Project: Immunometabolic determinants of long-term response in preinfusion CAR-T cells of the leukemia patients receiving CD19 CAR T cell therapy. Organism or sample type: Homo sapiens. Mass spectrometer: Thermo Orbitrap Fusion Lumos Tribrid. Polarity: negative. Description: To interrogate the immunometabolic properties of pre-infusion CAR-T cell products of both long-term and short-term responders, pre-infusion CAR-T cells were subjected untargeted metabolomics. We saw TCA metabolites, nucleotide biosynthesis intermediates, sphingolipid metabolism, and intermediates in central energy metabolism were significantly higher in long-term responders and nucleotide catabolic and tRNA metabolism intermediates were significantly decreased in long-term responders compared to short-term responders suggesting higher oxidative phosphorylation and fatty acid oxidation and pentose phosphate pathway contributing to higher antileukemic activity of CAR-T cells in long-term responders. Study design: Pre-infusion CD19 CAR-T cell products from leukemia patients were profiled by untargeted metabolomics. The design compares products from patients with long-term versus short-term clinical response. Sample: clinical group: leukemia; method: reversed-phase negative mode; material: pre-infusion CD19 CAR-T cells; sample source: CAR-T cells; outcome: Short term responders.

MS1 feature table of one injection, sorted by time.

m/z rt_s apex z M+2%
181.8380 744 2.1e5 - -
193.8163 744 2.1e5 - -
127.8705 744 2.0e5 - -
164.8365 744 1.4e5 - -
163.8473 744 1.4e5 - -
161.8503 744 1.3e5 - -
201.8039 744 1.3e5 - -
119.9472 744 7.2e4 - -
183.8349 744 6.2e4 - -
177.8453 744 6.0e4 - -
217.8656 745 2.7e5 - -
157.8634 745 2.4e5 - -
159.8604 745 1.5e5 - -
187.8614 745 2.3e5 - -
189.8584 745 1.4e5 - -
222.8301 746 2.8e5 - -
224.8271 746 2.7e5 - -
226.8242 746 8.1e4 - -
225.9268 746 1.0e5 - -
191.9467 746 9.3e4 - -
122.8943 746 8.0e4 - -
106.0412 746 7.9e4 - -
209.9490 746 7.2e4 1 15
241.8991 747 3.4e5 - -
214.8801 747 3.1e5 - -
245.8949 747 3.0e5 - -
240.9022 747 1.4e5 - -
232.8589 747 1.4e5 - -
249.8490 747 1.3e5 - -
202.0581 747 1.0e5 - -
242.8876 747 9.8e4 - -
234.8559 747 9.6e4 - -
251.8461 747 8.8e4 - -
259.8778 747 8.2e4 - -
216.8772 747 8.1e4 - -
186.8979 747 6.8e4 - -
224.9089 747 6.5e4 - -
213.8832 747 5.7e4 - -
252.9164 747 2.0e5 - -
273.8274 747 1.6e5 - -
275.8243 747 1.6e5 - -
111.0202 747 1.0e5 - -
207.9182 747 9.1e4 - -
129.9759 747 7.9e4 - -
269.9066 747 6.3e4 - -
224.9214 748 5.6e4 - -
180.0339 749 1.3e5 1 -
109.0408 749 8.1e4 - -
202.0995 749 7.0e4 - -
283.8560 749 5.7e4 - -
126.9052 750 1.6e5 - -
111.0201 750 1.1e5 - -
197.9640 752 5.8e4 - -
209.9266 756 6.7e4 - -
126.9051 756 2.0e5 - -
111.0201 756 1.2e5 - -
227.8944 757 8.3e4 - -
135.9021 757 7.3e4 - -
178.9780 758 1.1e5 - -
239.9030 758 1.0e5 - -
420.8412 758 8.2e4 - -
236.9292 760 6.7e4 - -
197.9034 761 7.7e4 - -
116.0354 761 6.1e4 - -
125.0358 762 6.9e4 - -
137.0357 763 7.5e4 - -
173.9263 763 7.2e4 - -
141.0307 764 7.7e4 - -
144.9235 765 8.5e4 - -
111.0201 767 1.3e5 1 -
122.0249 767 9.9e4 - -
126.9052 768 3.7e5 - -
135.0507 768 8.7e4 - -
135.0507 771 1.1e5 - -
202.0544 773 5.7e4 - -
128.0354 774 1.2e5 - -
123.9466 774 1.0e5 - -
229.8743 775 6.9e4 - -
111.0201 776 1.2e5 - -
180.9735 776 1.0e5 - -
126.9051 777 2.2e5 - -
178.9780 778 1.1e5 - -
125.8733 778 1.8e5 - -
206.9720 778 1.1e5 - -
179.9364 778 6.0e4 - -
198.9374 779 2.2e5 - -
205.9352 779 5.4e4 - -
209.9266 782 7.9e4 - -
197.9033 783 1.3e5 - -
126.9051 783 1.7e5 - -
174.9562 784 4.3e5 - -
158.9787 785 8.7e4 1 -
202.0539 785 6.2e4 - -
201.6853 785 5.4e4 - -
129.9759 786 6.5e4 - -
192.9291 786 6.7e4 - -
239.9030 788 1.4e5 - -
127.8703 788 1.3e5 - -
111.0201 788 1.2e5 - -
146.9236 788 6.0e4 - -
219.8455 788 5.8e4 - -
126.9051 789 1.7e5 - -
117.9287 789 1.2e5 - -
161.0457 789 1.3e5 - -
225.8973 790 4.2e5 - -
157.8632 791 1.4e5 - -
135.9021 793 1.2e5 - -
285.9086 793 7.4e4 - -
371.9009 793 5.4e4 - -
207.0505 793 6.2e4 - -
199.9002 794 5.4e4 - -
126.9051 794 1.6e5 - -
117.9287 794 1.3e5 - -
123.9465 794 1.2e5 - -
202.0901 795 1.8e5 - -
111.0201 796 1.1e5 - -
135.0506 796 9.2e4 - -
126.9051 799 1.6e5 - -
202.0576 799 7.9e4 - -
352.8537 801 2.2e5 - -
159.8602 802 8.7e4 - -
261.8509 802 5.6e4 - -
125.8733 802 1.9e5 - -
420.8412 802 1.2e5 - -
236.9290 802 9.1e4 - -
202.0612 803 1.3e5 - -
123.9465 805 1.3e5 - -
122.0249 805 1.2e5 - -
217.8655 805 3.3e5 - -
233.9308 805 1.3e5 - -
488.8283 805 6.1e4 - -
111.0201 806 1.2e5 - -
202.0994 806 5.7e4 - -
122.0248 807 1.2e5 - -
252.9162 807 7.8e4 - -
227.8944 810 1.4e5 - -
257.9136 813 6.4e4 - -
202.0550 813 8.0e4 - -
117.9287 815 1.2e5 - -
202.0576 816 7.9e4 - -
219.8625 816 5.5e4 - -
202.0609 821 1.2e5 - -
112.9993 822 2.4e5 - -
129.0194 823 8.1e4 - -
123.9465 824 1.2e5 - -
202.0994 824 5.3e4 - -
202.0901 827 1.5e5 - -
111.0201 827 1.1e5 - -
123.9465 828 1.3e5 - -
202.0580 829 9.5e4 - -
117.9287 830 1.3e5 - -
111.0201 830 1.0e5 - -
151.0709 832 2.8e5 - -
126.9051 835 1.4e5 - -
111.0201 835 1.1e5 - -
123.9465 838 1.2e5 - -
202.0612 838 1.1e5 - -
131.0351 839 9.0e4 - -
111.0201 840 1.1e5 - -
117.9287 844 1.1e5 - -
121.0296 844 6.7e4 - -
202.0550 844 6.0e4 - -
111.0201 845 1.1e5 - -
159.0665 845 5.3e4 - -
123.9465 850 1.2e5 - -
117.0194 851 9.7e4 - -
127.0150 852 1.1e5 - -
117.9287 855 1.1e5 - -
202.0538 858 6.5e4 - -
111.0201 861 1.2e5 - -
145.0508 861 7.7e4 - -
202.0611 862 1.1e5 - -
375.8434 862 6.9e4 - -
117.9287 862 1.1e5 - -
122.0248 863 1.2e5 - -
202.0580 863 1.1e5 - -
121.0445 863 8.6e4 - -
123.9465 864 1.2e5 - -
126.9051 866 1.3e5 - -
202.0931 868 1.0e5 - -
131.0351 868 9.0e4 - -
443.8309 872 5.3e4 - -
126.9051 873 1.2e5 - -
202.0549 874 6.5e4 - -
188.9333 876 5.6e4 - -
123.9465 877 1.2e5 - -
122.0248 880 1.2e5 - -
117.9287 880 1.1e5 - -
135.0506 880 9.1e4 1 -
207.9183 882 5.9e4 - -
394.8907 882 5.2e4 - -
111.0201 883 1.1e5 - -
202.0900 886 1.4e5 - -
258.9157 886 8.4e4 - -
126.9051 888 1.2e5 - -
307.8560 889 1.9e5 - -
126.8811 889 5.6e4 - -
187.8613 890 9.8e4 - -
180.8998 890 9.7e4 - -
170.8710 890 6.4e4 - -
